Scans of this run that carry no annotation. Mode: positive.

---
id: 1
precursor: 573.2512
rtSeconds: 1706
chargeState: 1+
data:
  573.2505: 1000
  343.1325: 453
  501.2305: 136
  344.1395: 50
  502.2232: 28
  115.0737: 22
  267.1057: 21
  325.1220: 20
  503.2345: 19
  229.0374: 19

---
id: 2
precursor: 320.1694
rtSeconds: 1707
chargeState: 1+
data:
  100.0472: 1000
  101.0462: 531
  183.0637: 419
  124.9570: 271
  139.9673: 254
  186.9099: 170
  168.9380: 156
  152.8960: 128
  125.0580: 118
  173.8806: 118
  101.0105: 86
  131.0864: 82
  106.8895: 59
  220.9213: 53
  183.1256: 50
  125.0894: 49
  187.0066: 41
  157.0300: 41

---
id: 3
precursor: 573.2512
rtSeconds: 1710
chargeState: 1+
data:
  573.2520: 1000
  343.1331: 303
  501.2239: 164
  344.1367: 98
  325.1217: 49
  502.2307: 46
  271.1150: 35
  253.0908: 29
  457.1944: 22
  180.0666: 22
  485.1986: 21
  268.1192: 20
  557.2807: 19
  503.2443: 18
  458.2101: 14
  131.0877: 14
  153.0514: 13
  117.0696: 13

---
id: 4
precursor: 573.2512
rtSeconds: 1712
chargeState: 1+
data:
  573.2487: 1000
  343.1350: 318
  501.2287: 102
  344.1328: 88
  502.2275: 71
  185.1007: 41
  271.1120: 36
  129.0566: 25
  413.1683: 19
  253.0991: 15
  345.1283: 15
  149.0567: 15

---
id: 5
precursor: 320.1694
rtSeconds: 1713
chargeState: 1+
data:
  100.0464: 1000
  125.0585: 559
  202.9042: 197
  134.8932: 173
  120.9691: 145
  158.0632: 139
  226.1422: 128
  190.9544: 125
  101.0507: 122
  154.8941: 114
  118.9827: 110
  144.0769: 94
  159.0807: 84
  214.8625: 82
  103.8725: 79
  284.0603: 79
  126.0594: 72
  214.8968: 51

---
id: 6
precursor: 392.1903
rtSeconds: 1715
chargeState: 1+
data:
  100.0437: 1000
  115.0023: 789
  252.1399: 483
  183.8984: 441
  131.0359: 424
  110.1036: 284
  108.0482: 274
  141.9052: 274
  133.0994: 254
  289.9135: 250
  182.9639: 245
  298.0988: 239
  192.0894: 166
  231.8619: 164
  216.8876: 162
  252.1835: 160
  363.7456: 147
  352.1014: 120

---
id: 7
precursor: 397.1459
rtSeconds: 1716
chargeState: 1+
data:
  314.7658: 1000
  148.9486: 976
  142.9229: 643
  115.0788: 546
  224.9079: 469
  145.0142: 398
  214.9755: 344
  293.1176: 241
  202.8945: 236
  198.9588: 220
  171.1080: 218
  176.0663: 205
  220.9132: 182
  214.8474: 174
  109.1084: 174
  178.9499: 164
  136.9880: 161
  160.0533: 159

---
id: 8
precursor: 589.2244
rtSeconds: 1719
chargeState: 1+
data:
  235.0142: 1000
  130.1003: 398
  452.8590: 314
  193.0964: 307
  286.8451: 284
  390.1732: 279
  203.1326: 240
  404.7989: 214
  100.0461: 211
  208.0645: 193
  188.9229: 168
  372.9322: 161
  314.0822: 124
  383.1479: 123
  395.7324: 107
  548.2367: 68
  150.0473: 62
  235.1949: 62

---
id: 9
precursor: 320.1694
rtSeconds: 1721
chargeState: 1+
data:
  100.0468: 1000
  101.0471: 480
  184.8945: 432
  202.9045: 419
  214.8578: 401
  125.0532: 261
  221.9565: 251
  100.9263: 248
  196.2393: 240
  214.0587: 160
  189.9132: 160
  159.9188: 157
  140.9157: 129
  111.8946: 120
  112.1431: 89
  144.9187: 89
  253.9721: 80
  177.0973: 73

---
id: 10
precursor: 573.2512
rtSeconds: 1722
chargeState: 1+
data:
  573.2491: 1000
  343.1351: 457
  501.2299: 108
  344.1352: 79
  502.2386: 27
  271.1190: 27
  414.1801: 21
  504.2604: 19

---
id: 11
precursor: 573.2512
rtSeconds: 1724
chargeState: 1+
data:
  573.2490: 1000
  343.1355: 385
  501.2251: 188
  344.1352: 97
  502.2210: 59
  271.1127: 34
  253.1025: 29
  345.3492: 28
  161.0871: 24
  197.0796: 22
  151.0718: 18
  283.0764: 18
  457.2029: 17
  176.1392: 17
  486.1890: 16

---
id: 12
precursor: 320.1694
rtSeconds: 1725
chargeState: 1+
data:
  100.0448: 1000
  214.8528: 458
  140.9503: 428
  110.9786: 291
  132.0320: 245
  196.8568: 242
  121.0194: 170
  125.0559: 167
  144.9162: 165
  237.8324: 148
  207.1024: 88
  143.0000: 88
  158.8909: 79
  101.0530: 74
  153.1037: 68
  144.0753: 61
  263.1816: 58
  242.8884: 58

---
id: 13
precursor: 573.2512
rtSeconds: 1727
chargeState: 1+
data:
  573.2516: 1000
  343.1343: 471
  501.2254: 143
  271.1174: 58
  344.1419: 46
  325.1161: 46
  502.2254: 45
  485.1996: 44
  394.7554: 27
  342.1241: 23
  253.0996: 20

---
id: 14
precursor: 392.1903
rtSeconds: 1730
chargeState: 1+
data:
  101.0549: 1000
  100.0491: 844
  232.8632: 744
  125.0601: 603
  150.0437: 486
  110.9714: 456
  239.1221: 427
  168.9901: 421
  222.8488: 412
  309.0416: 374
  200.1291: 372
  194.1037: 334
  274.8369: 292
  136.9515: 291
  251.9386: 255
  258.9204: 243
  215.8638: 221
  100.8508: 212

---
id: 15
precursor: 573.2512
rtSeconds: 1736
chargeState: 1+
data:
  573.2524: 1000
  343.1345: 311
  501.2281: 90
  502.2330: 59
  344.1380: 59
  271.1108: 55
  529.2231: 25
  503.2230: 24
  345.1325: 21
  486.1934: 21
  485.2055: 20
  269.0852: 17
  337.1844: 17
  167.0299: 16
  504.2456: 14
  570.0347: 14

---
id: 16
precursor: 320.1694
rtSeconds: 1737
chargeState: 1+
data:
  100.0431: 1000
  118.9210: 585
  101.0525: 469
  168.0895: 385
  184.8973: 321
  178.0915: 228
  128.9381: 200
  132.9897: 184
  123.1100: 148
  118.9519: 136
  190.8837: 135
  266.8373: 117
  125.0621: 115
  202.9174: 84
  122.9456: 84
  172.9553: 77
  206.8007: 58
  302.9346: 53

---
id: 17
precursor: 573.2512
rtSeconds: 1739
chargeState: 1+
data:
  573.2509: 1000
  343.1353: 324
  501.2306: 114
  253.1061: 52
  344.1414: 44
  271.1145: 36
  163.0693: 28
  345.1292: 26
  110.0895: 25
  254.0937: 20
  224.1047: 20
  502.2205: 20
  272.1336: 19
  413.1812: 19
  289.1150: 17
  486.1978: 17
  443.6825: 17
  171.0556: 15

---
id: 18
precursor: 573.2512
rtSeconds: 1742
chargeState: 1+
data:
  573.2479: 1000
  343.1346: 290
  501.2291: 156
  100.0452: 38
  502.2346: 28
  271.1052: 22
  239.0911: 19
  178.0461: 16
  325.1133: 16
  304.8524: 15
  344.1390: 15
  485.1980: 15
  349.1286: 14
  133.0863: 12

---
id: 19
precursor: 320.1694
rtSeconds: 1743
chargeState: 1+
data:
  100.0488: 1000
  101.0478: 479
  220.9184: 298
  147.0069: 250
  125.0584: 175
  195.9606: 145
  258.1458: 134
  184.9106: 119
  202.8968: 98
  226.1191: 90
  173.0614: 73
  197.0576: 68
  126.9942: 58
  188.9052: 52
  130.9094: 47
  202.9392: 42

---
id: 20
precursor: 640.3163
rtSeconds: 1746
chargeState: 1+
data:
  100.0472: 1000
  224.1419: 203
  165.0528: 168
  326.1722: 164
  269.1376: 123
  117.0536: 114
  143.0684: 107
  573.2605: 89
  253.1283: 65
  574.2290: 56
  133.0921: 54
  563.3841: 50
  615.2745: 45

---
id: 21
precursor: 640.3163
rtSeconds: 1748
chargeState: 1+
data:
  100.0487: 1000
  295.1133: 343
  325.1245: 305
  309.0475: 200
  456.7483: 182
  461.9208: 181
  165.0512: 171
  137.0604: 159
  424.8302: 142
  179.0671: 136
  189.0396: 124
  233.0339: 108
  624.2684: 96
  481.1655: 94
  376.1747: 89
  100.0842: 89
  171.1204: 84
  433.1118: 83

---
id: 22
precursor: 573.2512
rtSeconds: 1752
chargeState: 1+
data:
  573.2493: 1000
  343.1353: 289
  344.1378: 83
  271.1123: 69
  501.2224: 64
  502.2296: 48
  485.1851: 45
  152.0650: 42
  325.1332: 38
  253.1034: 33
  182.9305: 26
  345.1373: 22
  490.3383: 21
  503.8112: 16
  519.2245: 16
  326.1274: 16
  486.1984: 15
  182.9579: 13

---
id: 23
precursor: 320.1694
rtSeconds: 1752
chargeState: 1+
data:
  125.0588: 1000
  100.0462: 899
  184.8948: 430
  137.0574: 425
  142.9085: 343
  202.9119: 333
  214.8613: 294
  222.8922: 283
  144.9603: 241
  122.0854: 219
  128.0599: 190
  193.7696: 160
  195.1141: 126
  160.8962: 123
  109.1034: 119
  152.9179: 110
  128.9511: 108
  140.9534: 101

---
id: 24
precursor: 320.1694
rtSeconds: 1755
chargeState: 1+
data:
  100.0478: 1000
  100.0677: 575
  180.0977: 313
  271.0728: 296
  176.9487: 235
  202.8868: 228
  118.9194: 167
  126.0606: 139
  123.0729: 129
  231.8557: 126
  101.0537: 117
  227.8674: 114
  272.1402: 99
  112.9088: 94
  134.9859: 94
  165.8251: 78
  100.1399: 69
  168.8088: 68

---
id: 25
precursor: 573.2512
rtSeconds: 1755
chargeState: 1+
data:
  573.2487: 1000
  343.1367: 281
  501.2246: 141
  502.2309: 94
  344.1387: 62
  111.0776: 40
  129.0621: 33
  271.1153: 23
  263.1403: 20
  285.1335: 17
  326.1178: 16
  345.1497: 15
  458.1897: 14
  253.1048: 14
  459.1927: 13
  413.1625: 12
  219.0548: 12

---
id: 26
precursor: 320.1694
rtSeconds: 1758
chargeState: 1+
data:
  100.0459: 1000
  125.0562: 858
  192.8520: 538
  101.0590: 454
  215.8597: 309
  100.9918: 194
  124.9395: 169
  234.9144: 167
  216.8566: 153
  190.9191: 122
  134.8904: 101
  142.0696: 95
  192.0756: 76
  188.8980: 74
  169.1099: 69
  190.8762: 69
  101.1341: 59
  263.1166: 45

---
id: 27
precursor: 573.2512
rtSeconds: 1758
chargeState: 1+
data:
  573.2517: 1000
  343.1355: 268
  501.2276: 117
  271.1194: 69
  344.1392: 65
  502.2321: 50
  100.0459: 35
  413.1689: 35
  485.1916: 27
  369.1539: 24
  486.2026: 23
  325.1204: 23
  171.0779: 23
  345.1291: 21
  209.0773: 20
  344.0386: 18
  343.8389: 16
  385.1671: 16

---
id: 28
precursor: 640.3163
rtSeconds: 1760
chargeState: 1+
data:
  100.0487: 1000
  573.2386: 233
  117.0508: 205
  102.0571: 184
  117.0852: 172
  179.0065: 158
  563.3731: 154
  143.0678: 132
  585.2314: 115
  429.7783: 89
  100.1016: 67
  569.1945: 66
  339.1596: 64
  103.0738: 53
  531.2820: 49
  303.1381: 46
  455.1917: 44
  495.2067: 43

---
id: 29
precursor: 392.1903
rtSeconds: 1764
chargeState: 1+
data:
  100.0473: 1000
  220.9110: 311
  119.0366: 275
  221.0860: 256
  150.0957: 221
  232.8676: 216
  312.9094: 215
  329.1254: 206
  136.0511: 201
  209.1234: 199
  100.1115: 176
  199.1082: 161
  123.0531: 150
  116.9627: 125
  215.8572: 116
  197.1284: 115
  157.0841: 108
  200.1280: 100

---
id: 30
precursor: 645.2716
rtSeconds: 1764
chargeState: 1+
data:
  645.2709: 1000
  573.2543: 620
  343.1381: 533
  325.1205: 254
  326.1268: 191
  344.1364: 147
  120.0405: 144
  574.2567: 141
  575.2491: 122
  165.0559: 79
  175.1075: 63
  161.1054: 54
  177.1065: 52
  243.9305: 51
  253.1069: 51
  636.9307: 48
  440.8442: 42
  183.1527: 41

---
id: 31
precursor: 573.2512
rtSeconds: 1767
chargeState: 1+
data:
  573.2501: 1000
  343.1389: 431
  501.2325: 176
  325.1306: 45
  502.2309: 45
  271.1102: 40
  345.1393: 34
  350.6682: 34
  344.1319: 33
  127.0679: 26
  369.1422: 24
  153.0517: 23
  326.1236: 22
  485.1953: 22
  253.1009: 20
  503.4238: 18
  340.9087: 18
  486.1862: 18

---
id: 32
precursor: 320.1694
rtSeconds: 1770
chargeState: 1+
data:
  100.0450: 1000
  101.0540: 465
  151.8920: 461
  202.9088: 333
  148.9908: 287
  229.2343: 271
  109.0675: 246
  224.8738: 211
  256.8695: 192
  125.0638: 172
  158.9619: 142
  128.0582: 137
  203.2304: 135
  100.8844: 110
  186.9106: 108
  131.0891: 101
  101.0284: 95
  133.0470: 94

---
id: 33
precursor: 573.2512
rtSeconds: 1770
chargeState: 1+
data:
  573.2512: 1000
  343.1368: 293
  501.2293: 192
  271.1184: 65
  344.1350: 49
  113.0586: 48
  502.2314: 37
  429.2034: 22
  501.1415: 18
  457.2012: 17
  246.1066: 15
  485.1767: 14
  302.8372: 14
  142.9457: 13
  503.2518: 13
  345.1505: 13

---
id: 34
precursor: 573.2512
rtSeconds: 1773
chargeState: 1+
data:
  573.2501: 1000
  343.1361: 437
  501.2259: 188
  502.2364: 54
  345.1414: 48
  271.1218: 45
  344.1299: 44
  253.1014: 34
  325.1256: 34
  541.2118: 30
  263.1206: 21
  486.2091: 20
  293.1005: 19

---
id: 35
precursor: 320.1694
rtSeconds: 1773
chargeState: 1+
data:
  100.0465: 1000
  114.9427: 537
  193.1007: 472
  123.1250: 287
  307.0934: 262
  161.9786: 260
  125.0584: 247
  121.1001: 242
  213.1714: 241
  190.9112: 204
  228.2282: 200
  182.9152: 194
  125.0852: 172
  184.9013: 165
  225.0520: 146
  195.0924: 135
  229.2325: 127
  183.0124: 108

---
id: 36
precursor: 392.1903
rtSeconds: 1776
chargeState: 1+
data:
  101.0481: 1000
  100.0456: 822
  170.1012: 763
  272.1580: 517
  172.9364: 434
  119.0326: 354
  209.0862: 325
  302.8116: 277
  288.8003: 271
  270.8217: 263
  361.1659: 195
  101.0930: 193
  264.8433: 167
  198.8797: 155
  101.1284: 142
  150.0536: 141
  227.8603: 133
  215.0722: 132

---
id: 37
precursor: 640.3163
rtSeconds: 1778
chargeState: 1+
data:
  100.0488: 1000
  136.0588: 256
  574.2498: 135
  638.3637: 93
  311.1791: 88
  132.0789: 84
  606.1931: 80
  408.1305: 79
  339.1135: 77
  625.2521: 71
  137.0633: 70
  573.2432: 68
  265.0943: 59
  313.1233: 57
  450.2545: 56
  167.0648: 55
  161.0782: 44
  115.0401: 43

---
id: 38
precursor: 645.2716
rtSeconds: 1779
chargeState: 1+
data:
  645.2693: 1000
  573.2515: 771
  325.1223: 443
  343.1349: 357
  574.2581: 147
  575.2510: 116
  271.1199: 108
  415.1463: 97
  305.0107: 68
  501.2281: 68
  344.1355: 66
  121.0638: 55
  502.2370: 50
  272.1149: 43
  326.1244: 43
  149.0569: 39
  207.0636: 37
  427.1557: 33

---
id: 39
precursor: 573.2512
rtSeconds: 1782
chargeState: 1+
data:
  573.2511: 1000
  343.1373: 278
  501.2310: 117
  253.1040: 53
  344.1419: 48
  271.1143: 43
  502.2209: 39
  425.1288: 35
  289.1291: 32
  145.0609: 27
  129.0678: 24
  124.0484: 22
  429.2121: 20
  115.0388: 20
  345.1321: 16
  199.0974: 16
  230.8928: 15
  158.0980: 14

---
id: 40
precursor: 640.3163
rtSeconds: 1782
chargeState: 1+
data:
  100.0481: 1000
  101.0503: 139
  211.1302: 139
  149.0982: 116
  127.0380: 112
  143.0691: 79
  129.1044: 70
  181.1176: 69
  307.2082: 67
  211.1753: 61
  343.1299: 55
  223.1156: 55
  136.0583: 54
  120.0713: 53
  227.0868: 50
  219.1097: 48
  381.1549: 46

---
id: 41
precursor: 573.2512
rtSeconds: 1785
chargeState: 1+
data:
  573.2462: 1000
  343.1361: 324
  501.2262: 99
  271.1124: 72
  344.1465: 37
  435.1593: 27
  210.0771: 21
  529.2266: 20
  454.0862: 19
  101.0471: 18
  524.1973: 18
  345.1258: 17
  342.9610: 17
  502.2281: 16
  325.1297: 16
  253.1052: 16
  155.0782: 15
  485.1832: 15

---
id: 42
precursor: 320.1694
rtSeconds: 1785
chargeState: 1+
data:
  100.0481: 1000
  125.0594: 962
  175.0950: 437
  229.2317: 323
  132.0819: 207
  143.8652: 104
  147.9215: 97
  119.0822: 91
  111.9625: 91
  153.0291: 83
  101.0200: 82
  236.0320: 66
  145.9153: 63
  292.0942: 59
  140.9494: 54
  272.0263: 46
  202.9143: 42
  288.3622: 40

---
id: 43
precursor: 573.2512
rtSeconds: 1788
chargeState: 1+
data:
  573.2480: 1000
  343.1356: 328
  501.2283: 119
  502.2278: 69
  344.1469: 59
  253.1047: 37
  113.0632: 37
  413.1817: 29
  271.1088: 27
  457.2269: 19
  187.1299: 18
  237.1323: 17
  387.1154: 16
  529.2461: 15
  233.0283: 14
  264.1201: 13

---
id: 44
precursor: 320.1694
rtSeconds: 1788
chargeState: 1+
data:
  100.0476: 1000
  117.0666: 331
  172.9187: 178
  215.0414: 171
  119.0842: 153
  202.9229: 150
  107.0872: 110
  213.1246: 71
  215.9408: 67
  293.1501: 65
  125.0615: 61
  155.0788: 48
  168.8968: 44
  117.1282: 42
  156.8909: 41

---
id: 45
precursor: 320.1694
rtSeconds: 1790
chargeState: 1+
data:
  100.0479: 1000
  125.0554: 350
  202.9034: 337
  103.0477: 270
  130.8966: 235
  212.0397: 212
  101.0176: 175
  167.8780: 166
  107.0835: 165
  101.0556: 160
  101.0749: 156
  143.0757: 138
  133.0962: 119
  187.0678: 88
  107.1090: 76
  215.8551: 73
  101.9446: 70
  144.9107: 70

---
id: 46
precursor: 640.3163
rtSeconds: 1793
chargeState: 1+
data:
  100.0466: 1000
  101.0513: 184
  136.0597: 154
  539.1968: 105
  483.0281: 104
  563.3633: 78
  141.0540: 68
  445.1692: 65
  171.0640: 56
  575.2609: 56
  457.7420: 49
  212.1201: 42
  567.1757: 42

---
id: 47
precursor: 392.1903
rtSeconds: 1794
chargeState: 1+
data:
  100.0477: 1000
  173.0461: 692
  112.9914: 657
  187.8540: 323
  203.8167: 294
  181.9638: 256
  115.0059: 219
  136.0139: 205
  185.1059: 201
  198.9420: 179
  144.9364: 176
  127.0370: 167
  304.1348: 159
  130.1512: 156
  188.1084: 150
  216.8799: 137
  160.9534: 129
  151.8417: 125

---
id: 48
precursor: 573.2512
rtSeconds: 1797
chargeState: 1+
data:
  573.2534: 1000
  343.1320: 295
  501.2319: 114
  344.1353: 65
  502.2316: 57
  271.1098: 48
  272.1067: 28
  413.1683: 27
  345.0567: 25
  153.1228: 21
  109.0276: 21
  253.0947: 20
  289.1207: 19
  254.1088: 18
  485.2349: 17
  485.1869: 16
  341.9854: 16
  269.0991: 15

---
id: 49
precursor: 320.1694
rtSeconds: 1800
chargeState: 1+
data:
  100.0472: 1000
  132.9972: 249
  124.9432: 160
  124.0900: 147
  165.0646: 127
  129.0351: 123
  294.2183: 100
  157.0742: 97
  105.0455: 59
  176.9586: 52
  108.9531: 51
  172.9947: 49
  164.0065: 43

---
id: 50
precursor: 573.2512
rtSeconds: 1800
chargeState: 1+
data:
  573.2530: 1000
  343.1364: 367
  501.2309: 158
  344.1331: 78
  271.1124: 51
  502.2265: 42
  485.1916: 41
  325.1257: 39
  256.8537: 27
  254.1050: 22
  311.0507: 19
  383.1720: 18
  105.0757: 18
  238.8808: 18
  347.1617: 17

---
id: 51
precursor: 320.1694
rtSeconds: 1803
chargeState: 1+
data:
  100.0481: 1000
  101.0596: 504
  202.9070: 428
  277.0862: 264
  154.0112: 141
  144.0918: 118
  125.0220: 112
  202.1319: 98
  157.0624: 92
  144.9234: 91
  203.8090: 81
  184.8988: 71
  157.0915: 51
  206.8230: 46
  149.9122: 46
  125.0587: 43

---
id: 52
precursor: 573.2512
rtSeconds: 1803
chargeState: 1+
data:
  573.2520: 1000
  343.1346: 304
  501.2293: 162
  502.2310: 90
  344.1425: 64
  271.1093: 55
  345.1372: 41
  187.1304: 40
  123.0368: 35
  325.1221: 33
  169.0838: 23
  165.0441: 21
  518.2367: 19
  127.0707: 17
  253.0977: 16
  150.9585: 15
  373.0395: 14
  413.1504: 13

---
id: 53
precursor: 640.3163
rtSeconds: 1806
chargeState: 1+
data:
  100.0461: 1000
  447.7451: 162
  167.0671: 139
  101.0479: 134
  343.1303: 102
  143.0643: 87
  155.0587: 86
  136.0591: 83
  573.2491: 78
  175.0970: 71
  205.0497: 60
  161.0782: 58
  231.0894: 57
  122.0681: 55
  441.2305: 51
  447.0135: 48
  173.9485: 44

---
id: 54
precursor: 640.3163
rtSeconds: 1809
data:
  100.0472: 1000
  136.0596: 212
  101.0422: 127
  325.1171: 94
  171.0657: 85
  220.0720: 69
  161.0539: 63
  185.1679: 51
  162.0838: 43
  207.1013: 42
  141.1160: 41

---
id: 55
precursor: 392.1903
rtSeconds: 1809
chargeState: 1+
data:
  100.0479: 1000
  248.9656: 290
  191.8439: 227
  209.0914: 204
  176.8832: 203
  264.9060: 168
  115.9431: 167
  240.8480: 151
  307.9148: 144
  255.1000: 126
  274.8479: 84
  100.1113: 74
  178.9531: 74
  167.0818: 67
  232.8592: 67
  202.8815: 56

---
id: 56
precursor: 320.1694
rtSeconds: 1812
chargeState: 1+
data:
  100.0473: 1000
  148.8331: 483
  147.0428: 392
  185.9082: 292
  101.0503: 184
  143.0352: 169
  157.0999: 150
  139.0281: 146
  201.1281: 146
  122.9456: 145
  176.0368: 136
  118.9174: 135
  112.8959: 135
  128.9427: 132
  226.9859: 130
  183.1013: 127
  120.0884: 114
  198.8644: 108

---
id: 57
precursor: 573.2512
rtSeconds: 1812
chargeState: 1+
data:
  573.2502: 1000
  343.1349: 297
  501.2300: 172
  344.1347: 67
  502.2322: 54
  271.1122: 49
  485.1892: 46
  345.1460: 35
  240.9589: 29
  457.1906: 26
  342.8223: 25
  189.0873: 22
  227.0879: 17
  303.0809: 17
  502.7469: 15
  253.0996: 15
  272.1255: 13
  393.2036: 13

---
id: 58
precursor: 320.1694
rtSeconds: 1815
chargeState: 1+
data:
  100.0453: 1000
  145.0972: 717
  124.9392: 377
  171.0674: 365
  158.8352: 175
  184.9121: 153
  220.9236: 135
  223.0676: 113
  102.9313: 110
  202.9048: 84
  150.0530: 63
  240.8484: 62
  100.0998: 56
  127.0021: 51
  141.8239: 49
  280.1230: 43
  241.1649: 43

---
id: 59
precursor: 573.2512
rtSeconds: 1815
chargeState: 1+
data:
  573.2491: 1000
  343.1317: 404
  501.2266: 138
  271.1107: 80
  502.2355: 76
  344.1331: 52
  325.1234: 46
  133.0848: 42
  485.1952: 42
  180.0863: 31
  253.0947: 26
  326.1633: 26
  529.2237: 21
  272.1143: 21
  515.3589: 18

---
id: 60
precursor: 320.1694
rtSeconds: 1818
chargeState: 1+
data:
  100.0448: 1000
  160.9039: 228
  141.0675: 202
  140.9574: 141
  133.0480: 96
  101.0489: 73
  109.0688: 64
  125.0561: 53
  100.9159: 50

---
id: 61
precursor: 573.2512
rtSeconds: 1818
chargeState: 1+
data:
  573.2496: 1000
  343.1342: 276
  501.2310: 115
  344.1425: 111
  253.1007: 42
  271.1155: 38
  429.2083: 35
  502.2547: 27
  273.1109: 27
  367.7448: 21
  113.0630: 19
  289.1133: 19
  345.1265: 18
  470.2931: 18
  325.1242: 18
  369.1413: 16
  207.0918: 15
  503.2614: 14

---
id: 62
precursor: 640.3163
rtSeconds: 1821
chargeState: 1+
data:
  100.0475: 1000
  117.0536: 191
  622.3151: 190
  573.2611: 110
  100.0951: 108
  469.1738: 99
  143.0744: 87
  136.0575: 79
  460.8708: 74
  287.1302: 71
  376.8828: 70
  569.2200: 68
  574.2738: 68
  202.2417: 65
  557.2448: 61
  505.2015: 58
  613.2509: 58
  159.0846: 57

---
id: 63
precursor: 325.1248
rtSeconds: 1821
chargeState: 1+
data:
  202.9037: 1000
  106.0727: 378
  131.0807: 263
  157.9812: 232
  185.1170: 216
  140.9112: 203
  246.8639: 198
  231.0727: 194
  130.9799: 179
  197.8387: 146
  202.9741: 66
  147.0657: 65
  158.0154: 60
  194.1979: 60
  140.9517: 59
  234.8777: 54
  245.2421: 54
  165.8817: 41

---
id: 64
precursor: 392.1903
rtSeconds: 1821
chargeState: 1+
data:
  357.3460: 1000
  258.9448: 329
  218.9229: 266
  105.0712: 222
  136.0593: 219
  100.0500: 192
  294.8338: 179
  223.9569: 177
  182.9183: 168
  215.0983: 160
  100.0692: 138
  180.9095: 123
  189.0513: 122
  165.0626: 119
  183.0551: 113
  152.8759: 112
  282.8726: 111
  323.0481: 107

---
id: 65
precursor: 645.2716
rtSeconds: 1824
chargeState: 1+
data:
  645.2675: 1000
  573.2530: 736
  343.1353: 427
  325.1157: 173
  574.2595: 118
  177.0851: 107
  344.1264: 100
  501.2210: 94
  415.1399: 90
  113.0576: 63
  169.0981: 59
  437.1615: 53
  559.2017: 52
  506.3380: 43
  575.2394: 43
  285.1609: 42
  248.0768: 40
  325.9247: 36

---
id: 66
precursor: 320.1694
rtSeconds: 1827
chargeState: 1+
data:
  100.0450: 1000
  160.9636: 316
  106.0740: 287
  162.0851: 281
  120.9489: 279
  202.9020: 185
  199.8606: 182
  125.0520: 181
  128.8896: 178
  181.9353: 175
  105.0695: 174
  184.8898: 136
  133.0800: 136
  215.1879: 132
  101.0627: 107
  128.9434: 107
  175.8907: 102
  100.0896: 91

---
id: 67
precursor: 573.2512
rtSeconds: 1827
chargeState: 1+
data:
  573.2479: 1000
  343.1350: 183
  501.2254: 130
  344.1393: 69
  253.0972: 42
  114.0883: 29
  502.2283: 29
  371.0258: 23
  503.2492: 22
  475.2202: 21
  429.2067: 16
  271.1171: 16
  466.7256: 16
  143.0815: 15
  325.1321: 15
  370.1192: 13
  101.0466: 13
  545.2189: 13

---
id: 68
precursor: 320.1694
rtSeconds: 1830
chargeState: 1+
data:
  202.9032: 1000
  100.0479: 658
  145.1026: 561
  123.0827: 529
  183.1095: 504
  133.0541: 377
  129.0641: 317
  123.0522: 291
  154.9740: 282
  139.0270: 275
  242.8483: 241
  125.0528: 233
  136.0645: 229
  141.0699: 185
  176.1172: 155
  118.0615: 146
  114.9397: 143
  174.9093: 106

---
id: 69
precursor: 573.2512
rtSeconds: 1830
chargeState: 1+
data:
  573.2513: 1000
  343.1321: 437
  501.2349: 127
  344.1321: 82
  271.1112: 54
  325.1203: 50
  322.0699: 40
  163.1112: 37
  502.2314: 32
  103.0438: 29

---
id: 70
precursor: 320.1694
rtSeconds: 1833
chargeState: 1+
data:
  100.0488: 1000
  202.9060: 724
  101.0510: 386
  126.0653: 377
  168.0775: 281
  206.8171: 265
  108.0771: 237
  122.1039: 230
  166.0747: 224
  113.0552: 217
  109.0193: 203
  120.9149: 190
  105.0696: 168
  171.0646: 165
  310.0544: 133
  109.0449: 128
  155.0491: 123
  183.9364: 107

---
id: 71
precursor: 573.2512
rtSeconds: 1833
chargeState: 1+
data:
  573.2490: 1000
  343.1324: 276
  501.2251: 189
  271.1103: 73
  502.2356: 49
  325.1234: 47
  485.1903: 44
  344.1441: 44
  181.0418: 41
  251.0935: 31
  316.0869: 24
  216.1260: 22
  253.1059: 20
  317.8686: 19
  113.0897: 18
  225.0700: 16
  345.1367: 16
  327.8569: 12

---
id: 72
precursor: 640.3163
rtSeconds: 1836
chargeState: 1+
data:
  100.0475: 1000
  136.0580: 231
  573.2532: 222
  271.1975: 221
  563.3781: 207
  211.1226: 160
  143.0693: 145
  101.0448: 135
  574.2213: 107
  137.0525: 97
  100.9579: 82
  281.0993: 80
  527.1629: 67
  304.1379: 65
  243.0877: 64
  120.0776: 63
  398.0056: 62
  353.1680: 60

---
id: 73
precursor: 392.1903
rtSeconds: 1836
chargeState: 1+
data:
  100.0465: 1000
  292.8410: 271
  216.9048: 262
  214.9382: 260
  136.9346: 259
  200.1294: 231
  110.9565: 222
  236.9229: 190
  205.1116: 183
  210.0163: 150
  304.9342: 149
  169.1242: 141
  110.0562: 127
  182.9272: 127
  109.0499: 122
  136.0600: 112
  217.1605: 99
  180.0880: 88

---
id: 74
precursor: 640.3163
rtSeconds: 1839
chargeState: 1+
data:
  100.0489: 1000
  136.0609: 310
  573.2316: 219
  409.1740: 161
  101.0506: 141
  532.9819: 111
  261.0928: 94
  267.1537: 93
  308.2042: 88
  193.0497: 87
  325.1147: 86
  311.1504: 86
  212.1311: 76
  513.2256: 63
  330.0622: 63
  375.2419: 60
  273.1340: 55
  225.1149: 50

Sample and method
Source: Homo sapiens
Acquired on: 6530 QTOF
Time: 30 min
Data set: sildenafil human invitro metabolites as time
